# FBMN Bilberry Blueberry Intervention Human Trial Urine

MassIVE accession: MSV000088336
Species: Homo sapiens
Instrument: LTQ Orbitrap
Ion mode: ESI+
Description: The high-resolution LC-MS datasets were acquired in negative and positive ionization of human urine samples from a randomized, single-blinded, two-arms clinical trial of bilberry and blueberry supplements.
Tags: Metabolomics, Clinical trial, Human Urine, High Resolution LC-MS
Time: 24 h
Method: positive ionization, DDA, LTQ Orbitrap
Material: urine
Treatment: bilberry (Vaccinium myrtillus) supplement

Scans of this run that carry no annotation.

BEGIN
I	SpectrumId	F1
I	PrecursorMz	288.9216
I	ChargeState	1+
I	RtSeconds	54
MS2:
> 169.0945 100
> 220.9341 59
> 242.8764 25
> 92.9782 18
> 193.9733 12
> 191.0760 12
> 69.8837 12
> 69.9003 11
> 194.0444 11
> 129.9013 11
> 92.9958 10
> 228.8831 10
> 70.9211 10
> 93.0773 9
> 194.0246 9
> 93.0446 9
> 129.8495 9
> 92.9508 9
> 93.0045 8
> 93.0148 8
> 93.0344 8
> 93.1036 8
END

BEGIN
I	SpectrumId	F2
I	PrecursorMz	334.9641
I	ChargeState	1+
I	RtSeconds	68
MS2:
> 236.9977 100
> 215.0160 38
> 190.9901 23
> 92.9922 5
> 190.9287 5
> 92.9692 5
> 194.0577 4
> 129.9095 4
> 93.0028 4
> 142.9379 4
> 129.8785 4
> 193.9756 4
> 194.1141 4
END

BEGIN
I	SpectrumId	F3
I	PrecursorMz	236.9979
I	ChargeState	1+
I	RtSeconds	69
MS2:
> 132.9869 100
> 218.9872 95
> 147.0022 11
> 92.9751 10
> 92.9661 10
> 69.9395 9
> 69.9054 9
> 93.0081 8
> 69.8858 8
> 194.0062 8
> 194.1077 8
> 129.8799 8
> 194.1268 8
> 194.0854 7
> 93.0023 7
> 69.9223 7
> 129.9406 7
> 194.2051 7
> 93.0767 7
> 129.8911 7
> 69.8973 7
> 130.0035 6
END

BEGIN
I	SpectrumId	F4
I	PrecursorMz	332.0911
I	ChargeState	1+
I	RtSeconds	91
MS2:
> 314.0801 100
> 190.9894 18
> 92.9953 6
> 314.1346 5
> 92.9827 5
> 92.9751 5
> 143.0160 4
> 194.0555 4
END

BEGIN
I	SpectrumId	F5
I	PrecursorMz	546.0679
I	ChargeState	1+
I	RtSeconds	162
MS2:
> 377.0288 100
> 341.1869 21
> 466.9653 11
> 343.0793 8
> 193.9649 7
> 194.0778 7
> 193.9310 6
> 194.1562 6
> 474.9357 6
> 194.0099 6
> 194.0402 5
> 193.9785 5
> 143.0212 4
> 193.9024 4
> 341.2997 4
> 348.9358 4
> 341.1277 4
> 194.2327 4
END

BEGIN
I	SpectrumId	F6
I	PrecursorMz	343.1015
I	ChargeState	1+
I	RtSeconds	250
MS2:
> 167.0674 100
> 341.2292 30
> 343.0978 11
> 193.8194 11
> 93.0071 10
> 92.9273 10
> 92.9494 10
> 92.8971 9
> 92.9180 9
> 193.8993 9
> 92.8903 9
> 143.0115 9
> 193.8521 8
> 193.9264 8
> 93.0330 8
> 92.9809 8
> 193.9654 7
> 92.9057 7
> 194.0436 7
> 129.8297 6
> 93.0596 6
> 92.8802 6
END

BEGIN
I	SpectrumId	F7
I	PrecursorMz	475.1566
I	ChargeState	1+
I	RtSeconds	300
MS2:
> 354.1804 100
> 239.0912 42
> 341.2241 33
> 466.9660 18
> 193.8520 14
> 343.0773 12
> 193.9091 10
> 193.9684 10
> 194.0468 10
> 143.0224 10
> 129.8768 9
> 243.1332 9
> 129.8304 9
> 193.7909 8
> 193.9307 8
> 193.8645 8
> 193.8131 7
> 194.0125 7
> 280.0231 7
> 194.1225 7
> 457.2464 6
> 343.0425 6
END

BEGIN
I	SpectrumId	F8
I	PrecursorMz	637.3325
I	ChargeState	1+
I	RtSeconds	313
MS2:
> 443.2896 100
> 591.3275 46
> 397.2849 31
> 341.2610 18
> 572.0994 10
> 461.2981 9
> 573.3167 8
> 466.9909 8
> 379.2735 7
> 193.8208 6
> 508.2526 5
> 193.9776 5
> 194.0627 5
> 193.8916 5
> 193.8551 4
> 193.9359 4
> 193.9183 4
> 343.0976 4
> 193.7996 4
END

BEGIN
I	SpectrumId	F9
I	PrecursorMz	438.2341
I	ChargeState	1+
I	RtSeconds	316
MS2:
> 394.2441 100
> 341.2670 48
> 143.0286 20
> 193.8745 18
> 129.8549 16
> 343.0818 15
> 193.8008 15
> 341.2303 14
> 129.8983 14
> 193.8442 13
> 193.9653 13
> 263.1501 12
> 193.9971 11
> 341.3712 10
> 138.9354 10
> 193.9307 10
> 348.9232 10
> 194.0095 10
> 194.0760 9
> 193.7810 9
> 307.6685 8
> 129.9094 8
END

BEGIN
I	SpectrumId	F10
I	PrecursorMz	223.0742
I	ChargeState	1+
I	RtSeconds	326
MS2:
> 205.0857 100
> 206.0475 48
> 205.1223 26
> 163.0749 21
> 92.8753 18
> 177.0911 16
> 193.8277 15
> 92.9237 13
> 92.9709 11
> 193.7945 11
> 92.9016 11
> 205.1591 10
> 193.9496 10
> 92.8876 10
> 129.8235 10
> 193.9185 9
> 92.9105 9
> 193.8767 9
> 92.8662 9
> 92.9182 9
> 191.0701 8
> 70.9212 8
END

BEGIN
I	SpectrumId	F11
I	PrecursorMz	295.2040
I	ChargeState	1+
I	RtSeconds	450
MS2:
> 277.2161 100
> 277.1426 11
> 277.1760 9
> 234.1840 8
> 259.2068 8
> 92.8763 8
> 235.1694 7
> 92.9209 6
> 193.9150 6
> 193.8229 6
> 92.9702 6
> 259.1692 5
> 92.9441 5
> 165.1270 5
> 217.1571 4
> 93.0109 4
> 92.9853 4
> 92.8934 4
END

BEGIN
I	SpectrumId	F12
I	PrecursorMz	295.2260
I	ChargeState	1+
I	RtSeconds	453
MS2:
> 277.1793 100
> 277.1425 78
> 259.1687 44
> 277.2154 37
> 259.1328 26
> 92.8820 18
> 143.0276 16
> 92.9350 15
> 92.8876 14
> 193.8963 14
> 92.9788 13
> 92.9008 13
> 92.9527 12
> 194.0255 12
> 193.9693 12
> 92.9939 10
> 193.9462 10
> 193.7831 10
> 70.9212 9
> 93.0062 9
> 194.0455 9
> 92.8620 9
END
